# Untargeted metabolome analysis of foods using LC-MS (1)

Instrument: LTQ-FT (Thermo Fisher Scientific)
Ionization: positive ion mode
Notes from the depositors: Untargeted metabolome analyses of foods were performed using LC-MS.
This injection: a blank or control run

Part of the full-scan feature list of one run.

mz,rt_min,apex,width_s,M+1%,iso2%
613.876,14.35,4.2e3,13,-,-
690.611,14.35,4.1e3,11,-,-
613.865,14.39,3.0e3,22,-,-
789.244,14.39,2.9e3,25,-,-
613.857,14.43,4.3e3,15,-,-
690.559,14.61,4.2e3,11,-,-
789.207,14.61,3.0e3,9,-,-
613.849,14.69,3.9e3,20,-,-
613.839,14.77,4.4e3,18,-,-
690.567,14.77,4.2e3,9,-,-
249.206,14.84,3.5e3,59,-,-
690.535,14.92,4.4e3,20,-,-
613.825,14.92,3.7e3,23,-,-
789.199,14.96,2.9e3,18,-,-
789.179,14.99,3.2e3,23,-,-
613.811,15.03,4.1e3,27,-,-
613.853,15.22,4.1e3,16,-,-
690.581,15.22,4.1e3,12,-,-
789.232,15.22,3.4e3,20,-,-
690.560,15.33,4.9e3,25,-,-
789.211,15.33,3.6e3,22,-,-
613.834,15.37,4.9e3,16,-,-
552.452,15.37,3.1e3,36,-,-
325.210,15.48,3.2e3,27,-,-
789.179,15.52,3.2e3,22,-,-
249.206,15.55,3.0e3,13,-,-
690.535,15.63,4.5e3,27,-,-
690.524,15.67,5.1e3,14,-,-
613.802,15.67,4.8e3,16,-,-
613.840,15.78,5.1e3,24,-,-
690.566,15.78,5.1e3,7,-,-
789.213,15.78,3.8e3,19,-,-
394.616,15.78,3.0e3,24,-,-
424.971,15.78,3.0e3,19,-,-
613.828,15.88,4.5e3,38,-,-
552.456,15.92,3.3e3,11,-,-
249.206,15.92,3.0e3,37,-,-
325.210,16.07,3.3e3,22,-,-
789.181,16.14,3.6e3,33,-,-
690.511,16.18,4.6e3,13,-,-
613.790,16.22,4.6e3,20,-,-
552.413,16.22,3.1e3,18,-,-
552.422,16.33,3.2e3,11,-,-
325.210,16.36,3.4e3,20,-,-
690.550,16.40,4.6e3,21,-,-
789.195,16.40,3.4e3,21,-,-
613.791,16.54,3.4e3,10,-,-
690.512,16.54,3.2e3,10,-,-
325.210,16.54,3.2e3,25,-,-
249.206,16.54,3.1e3,21,-,-
690.526,16.58,4.6e3,18,-,-
613.804,16.58,4.3e3,18,-,-
789.166,16.58,3.4e3,12,-,-
552.427,16.58,2.9e3,38,-,-
613.815,16.71,4.8e3,12,-,-
690.557,16.78,4.6e3,19,-,-
199.988,16.88,3.0e3,46,-,-
690.541,16.92,5.1e3,15,-,-
613.814,16.92,5.0e3,19,-,-
552.437,16.92,3.4e3,27,-,-
690.528,17.06,3.9e3,6,-,-
613.806,17.06,3.3e3,11,-,-
613.839,17.17,3.5e3,13,-,-
613.819,17.24,4.8e3,12,-,-
690.565,17.37,4.1e3,23,-,-
613.834,17.37,4.1e3,27,-,-
789.212,17.40,3.1e3,10,-,-
789.165,17.54,3.0e3,9,-,-
613.790,17.57,4.1e3,18,-,-
325.210,17.57,3.4e3,33,-,-
690.527,17.65,4.2e3,23,-,-
690.517,17.69,4.4e3,23,-,-
613.800,17.69,4.0e3,23,-,-
613.824,17.88,4.4e3,32,-,-
325.210,17.92,2.9e3,21,-,-
789.191,17.96,3.1e3,23,-,-
613.838,18.07,4.4e3,14,-,-
325.210,18.07,3.4e3,23,-,-
690.557,18.11,4.4e3,30,-,-
789.204,18.11,3.3e3,30,-,-
613.799,18.27,4.9e3,12,-,-
552.422,18.38,3.3e3,31,-,-
249.206,18.38,3.1e3,49,-,-
690.522,18.42,5.0e3,21,-,-
690.509,18.46,5.1e3,14,-,-
613.789,18.46,4.6e3,12,-,-
789.148,18.46,3.5e3,16,-,-
552.411,18.46,3.1e3,7,-,-
613.809,18.54,4.1e3,31,-,-
690.568,18.58,4.5e3,19,-,-
613.840,18.58,4.5e3,10,-,-
789.216,18.58,3.6e3,12,-,-
690.548,18.66,4.6e3,26,-,-
613.822,18.66,4.6e3,17,-,-
789.200,18.66,3.8e3,37,-,-
552.441,18.66,2.9e3,12,-,-
613.828,18.70,4.7e3,17,-,-
690.520,18.82,4.2e3,16,-,-
690.535,18.97,4.7e3,11,-,-
613.811,18.97,4.6e3,21,-,-
552.432,18.97,3.0e3,11,-,-
789.183,19.08,3.7e3,27,-,-
690.525,19.20,4.4e3,14,-,-
613.802,19.20,4.2e3,20,-,-
789.167,19.20,3.1e3,18,-,-
552.453,19.35,3.2e3,20,-,-
613.834,19.46,4.7e3,18,-,-
690.552,19.57,5.3e3,39,-,-
613.827,19.57,4.7e3,39,-,-
392.287,19.60,4.5e3,268,-,-
789.200,19.60,3.6e3,44,-,-
552.446,19.60,3.2e3,37,-,-
690.536,19.75,4.4e3,18,-,-
613.813,19.75,4.2e3,16,-,-
436.341,19.90,4.2e3,408,-,-
690.569,19.93,4.3e3,11,-,-
613.841,19.93,4.1e3,26,-,-
789.218,19.93,3.2e3,17,-,-
613.833,19.97,4.2e3,11,-,-
690.562,20.00,4.5e3,17,-,-
227.983,20.08,3.1e3,17,-,-
552.439,20.18,3.2e3,6,-,-
613.814,20.25,4.6e3,26,-,-
690.515,20.40,4.8e3,16,-,-
552.416,20.40,3.2e3,22,-,-
613.799,20.44,4.4e3,11,-,-
552.439,20.48,3.5e3,20,-,-
613.835,20.62,3.1e3,17,-,-
789.197,20.66,4.0e3,25,-,-
552.446,20.66,3.5e3,43,-,-
690.550,20.69,5.3e3,21,-,-
613.825,20.69,5.0e3,21,-,-
690.529,20.76,5.5e3,13,-,-
789.170,20.76,3.9e3,11,-,-
552.425,20.76,3.6e3,16,-,-
690.556,20.86,4.7e3,12,-,-
613.830,20.86,4.7e3,12,-,-
249.206,20.90,3.4e3,108,-,-
613.824,20.96,5.0e3,17,-,-
613.816,20.99,4.0e3,9,-,-
325.210,21.03,3.3e3,24,-,-
424.965,21.15,2.9e3,18,-,-
394.611,21.15,2.9e3,24,-,-
690.569,21.18,4.0e3,9,-,-
789.217,21.18,3.2e3,13,-,-
789.188,21.27,3.5e3,24,-,-
613.831,21.55,5.0e3,17,-,-
789.201,21.55,3.6e3,49,-,-
690.558,21.58,4.7e3,22,-,-
552.451,21.58,3.2e3,39,-,-
325.210,21.64,3.7e3,41,-,-
613.802,21.67,4.7e3,11,-,-
690.524,21.67,4.5e3,7,-,-
789.169,21.67,3.5e3,13,-,-
552.423,21.67,3.1e3,9,-,-
613.821,21.77,3.7e3,9,-,-
552.432,21.80,2.9e3,13,-,-
789.212,21.86,3.7e3,17,-,-
613.850,22.04,4.5e3,7,-,-
690.545,22.07,4.9e3,17,-,-
552.438,22.07,3.2e3,15,-,-
613.820,22.13,4.4e3,17,-,-
325.210,22.38,3.1e3,37,-,-
552.445,22.44,3.0e3,19,-,-
613.857,22.51,3.1e3,11,-,-
789.233,22.54,3.2e3,15,-,-
690.575,22.78,5.1e3,18,-,-
613.846,22.78,4.6e3,17,-,-
392.287,22.78,4.4e3,164,17,-
552.463,22.78,3.2e3,18,-,-
227.983,22.78,2.9e3,22,-,-
249.206,22.97,3.2e3,40,-,-
325.210,22.97,3.2e3,11,-,-
690.530,22.99,4.4e3,9,-,-
613.807,22.99,4.1e3,11,-,-
199.988,22.99,2.9e3,9,-,-
613.822,23.09,4.7e3,27,-,-
690.545,23.09,4.6e3,15,-,-
789.191,23.09,3.5e3,19,-,-
552.440,23.09,3.1e3,19,-,-
613.813,23.22,3.6e3,10,-,-
690.536,23.22,3.5e3,6,-,-
325.210,23.28,3.1e3,25,-,-
690.565,23.32,4.6e3,19,-,-
789.201,23.32,3.3e3,19,-,-
274.006,23.35,2.9e3,27,-,-
789.215,23.50,3.2e3,15,-,-
613.822,23.70,3.8e3,14,-,-
789.183,23.70,3.4e3,15,-,-
552.443,23.70,3.0e3,32,-,-
227.983,23.73,3.1e3,25,-,-
199.988,23.76,3.7e3,17,-,-
274.006,23.76,3.3e3,25,-,-
249.206,23.76,3.0e3,21,-,-
613.841,23.82,4.4e3,11,-,-
789.215,23.82,3.4e3,10,-,-
613.819,23.86,5.0e3,19,-,-
690.535,23.95,3.6e3,10,-,-
249.206,24.02,3.1e3,48,19,-
552.449,24.08,3.1e3,27,-,-
690.558,24.11,5.0e3,46,-,-
789.203,24.11,3.9e3,32,-,-
436.341,24.15,4.5e3,595,-,-
552.454,24.21,3.4e3,21,-,-
690.571,24.30,4.4e3,28,-,-
789.221,24.30,3.4e3,23,-,-
613.833,24.43,5.3e3,44,-,-
325.210,24.43,3.0e3,30,-,-
613.850,24.46,3.5e3,11,-,-
690.578,24.46,3.2e3,10,-,-
613.860,24.49,4.6e3,10,-,-
690.589,24.49,4.3e3,15,-,-
789.233,24.49,3.5e3,9,-,-
690.525,24.65,4.1e3,13,-,-
613.804,24.65,3.5e3,13,-,-
690.562,24.69,5.2e3,11,-,-
394.613,24.69,3.0e3,76,-,-
249.206,24.75,2.9e3,9,-,-
613.826,24.91,5.2e3,21,-,-
690.552,24.91,5.1e3,23,-,-
789.198,24.91,3.7e3,15,-,-
690.539,25.01,5.6e3,27,-,-
613.813,25.01,4.7e3,15,-,-
552.433,25.01,3.4e3,17,-,-
789.162,25.10,3.0e3,15,-,-
394.594,25.10,2.9e3,43,-,-
552.446,25.23,3.4e3,27,-,-
613.801,25.29,4.9e3,10,-,-
552.424,25.29,3.3e3,23,-,-
613.816,25.33,5.6e3,12,-,-
552.436,25.33,3.8e3,14,-,-
690.525,25.42,5.2e3,29,-,-
613.832,25.49,5.4e3,24,-,-
789.204,25.52,4.5e3,20,-,-
552.450,25.52,3.6e3,40,-,-
424.963,25.52,3.1e3,24,-,-
613.846,25.62,4.9e3,10,-,-
552.462,25.62,3.3e3,6,-,-
613.807,25.72,4.7e3,13,-,-
690.530,25.72,4.5e3,9,-,-
789.172,25.72,3.3e3,14,-,-
424.957,25.76,3.3e3,39,-,-
394.603,25.76,3.0e3,25,-,-
613.819,25.79,5.8e3,11,-,-
690.544,25.79,5.2e3,13,-,-
789.189,25.79,3.9e3,13,-,-
552.438,25.79,3.7e3,21,-,-
613.813,26.01,4.0e3,13,-,-
242.034,26.08,4.1e3,11,-,-
274.006,26.08,3.4e3,17,-,-
199.988,26.08,3.0e3,36,-,-
613.822,26.11,5.7e3,10,-,-
552.442,26.11,4.0e3,10,-,-
227.983,26.11,2.9e3,34,-,-
552.461,26.26,3.5e3,23,-,-
325.210,26.32,2.9e3,19,-,-
552.458,26.46,3.5e3,24,-,-
789.221,26.50,4.0e3,36,-,-
690.579,26.50,3.8e3,9,-,-
690.552,26.72,5.6e3,13,-,-
613.826,26.72,4.9e3,19,-,-
789.205,26.72,3.9e3,11,-,-
552.445,26.72,3.4e3,15,-,-
613.816,26.75,3.1e3,17,-,-
789.191,26.79,4.1e3,15,-,-
613.836,26.93,5.0e3,42,-,-
552.453,26.93,3.1e3,27,-,-
690.561,26.96,4.7e3,29,-,-
789.209,26.96,3.7e3,53,-,-
249.206,27.21,3.0e3,64,-,-
552.454,27.24,2.9e3,23,-,-
690.560,27.28,4.3e3,24,-,-
690.548,27.67,5.3e3,19,-,-
613.803,27.74,4.4e3,9,-,-
552.424,27.74,2.9e3,15,-,-
392.287,27.78,4.9e3,282,-,-
690.534,27.81,5.5e3,28,-,-
613.808,27.81,5.3e3,26,-,-
789.174,27.81,3.9e3,34,-,-
552.430,27.81,3.2e3,19,-,-
424.948,27.81,2.9e3,24,-,-
690.525,27.88,4.3e3,22,-,-
325.210,27.96,3.0e3,33,-,-
249.206,28.13,3.1e3,104,-,-
789.186,28.20,3.1e3,20,-,-
690.555,28.24,5.0e3,10,-,-
690.508,28.33,5.1e3,12,-,-
613.787,28.33,4.9e3,12,-,-
789.146,28.33,3.8e3,22,-,-
552.410,28.33,3.1e3,12,-,-
424.934,28.33,2.9e3,16,-,-
613.799,28.43,4.6e3,22,-,-
690.523,28.47,4.8e3,14,-,-
613.809,28.47,3.9e3,14,-,-
789.166,28.47,3.4e3,22,-,-
690.542,28.50,3.9e3,14,-,-
789.187,28.50,3.1e3,14,-,-
613.826,28.63,5.3e3,18,-,-
424.960,28.63,2.9e3,42,-,-
552.448,28.67,3.6e3,18,-,-
690.585,28.73,3.4e3,10,-,-
613.856,28.73,3.1e3,22,-,-
613.846,28.87,4.9e3,22,-,-
690.574,28.93,5.1e3,24,-,-
227.983,28.93,4.1e3,34,-,-
274.006,28.93,3.0e3,22,-,-
325.210,28.93,3.0e3,14,-,-
690.560,29.03,5.5e3,31,-,-
613.836,29.03,5.3e3,20,-,-
789.209,29.03,4.1e3,43,-,-
552.455,29.03,3.9e3,22,-,-
424.968,29.03,3.3e3,20,-,-
394.614,29.07,3.0e3,31,-,-
613.828,29.10,4.3e3,43,-,-
690.549,29.27,3.7e3,31,-,-
325.210,29.30,3.1e3,27,-,-
613.816,29.37,3.9e3,10,-,-
789.186,29.37,3.1e3,6,-,-
613.854,29.48,5.1e3,12,-,-
789.225,29.48,3.7e3,23,-,-
552.470,29.48,3.3e3,14,-,-
613.832,29.55,4.5e3,14,-,-
690.570,29.65,4.6e3,25,-,-
613.849,29.75,4.2e3,10,-,-
613.826,29.78,4.6e3,6,-,-
690.549,29.78,4.5e3,14,-,-
690.535,29.85,4.8e3,9,-,-
613.813,29.85,4.4e3,9,-,-
789.180,29.85,3.6e3,11,-,-
552.448,29.89,3.0e3,15,-,-
392.287,29.96,5.3e3,217,-,-
249.206,29.96,3.1e3,63,-,-
613.817,30.13,4.5e3,16,-,-
789.184,30.13,3.5e3,12,-,-
552.437,30.13,3.1e3,12,-,-
690.541,30.16,4.8e3,15,-,-
789.208,30.27,3.9e3,29,-,-
552.451,30.27,3.4e3,21,-,-
690.556,30.30,5.1e3,25,-,-
394.610,30.37,3.1e3,12,-,-
690.578,30.40,5.0e3,10,-,-
789.237,30.40,3.6e3,12,-,-
613.820,30.51,4.5e3,18,-,-
690.545,30.51,4.5e3,8,-,-
690.566,30.54,4.5e3,18,-,-
789.244,30.64,3.6e3,10,-,-
198.185,30.78,2.9e3,122,-,-
690.533,30.95,4.7e3,20,-,-
613.810,30.95,4.7e3,25,-,-
613.827,31.02,5.0e3,33,-,-
552.447,31.02,3.5e3,39,-,-
249.206,31.05,3.2e3,66,-,-
436.341,31.08,4.1e3,130,-,-
690.553,31.22,5.5e3,39,-,-
424.958,31.22,3.2e3,21,-,-
690.544,31.36,4.8e3,12,-,-
613.817,31.36,4.5e3,25,-,-
613.836,31.40,4.8e3,27,-,-
613.846,31.46,4.2e3,9,-,-
789.214,31.46,3.6e3,58,-,-
613.856,31.54,3.5e3,17,-,-
690.584,31.54,3.4e3,10,-,-
552.453,31.57,3.4e3,46,-,-
613.818,31.68,4.4e3,13,-,-
227.982,31.68,3.8e3,15,-,-
789.185,31.68,3.7e3,8,-,-
199.988,31.68,3.5e3,13,-,-
690.558,31.71,4.9e3,15,-,-
325.210,31.71,3.1e3,36,-,-
613.848,31.78,4.5e3,10,-,-
789.223,31.78,3.5e3,17,-,-
552.468,31.78,3.3e3,15,-,-
690.573,31.82,4.6e3,17,-,-
690.546,31.89,5.4e3,8,-,-
394.607,31.89,3.0e3,16,-,-
789.200,32.06,3.9e3,28,-,-
552.446,32.06,3.3e3,11,-,-
249.206,32.06,3.0e3,25,-,-
325.210,32.09,3.0e3,20,-,-
613.819,32.13,5.2e3,53,-,-
690.542,32.13,5.2e3,26,-,-
424.958,32.16,3.3e3,49,-,-
690.555,32.23,5.0e3,46,-,-
552.448,32.23,3.0e3,20,-,-
224.011,32.33,3.1e3,14,-,-
552.437,32.36,3.3e3,34,-,-
789.182,32.40,3.6e3,22,-,-
690.526,32.50,3.4e3,16,-,-
613.802,32.50,3.1e3,16,-,-
249.206,32.56,3.2e3,34,-,-
552.471,32.69,3.3e3,6,-,-
690.583,32.73,5.1e3,16,-,-
789.234,32.73,3.8e3,16,-,-
552.460,32.82,2.9e3,45,-,-
789.202,32.99,4.2e3,35,-,-
394.612,32.99,2.9e3,31,-,-
613.812,33.05,4.8e3,9,-,-
690.534,33.05,4.4e3,17,-,-
789.184,33.05,3.6e3,15,-,-
224.012,33.05,2.9e3,93,-,-
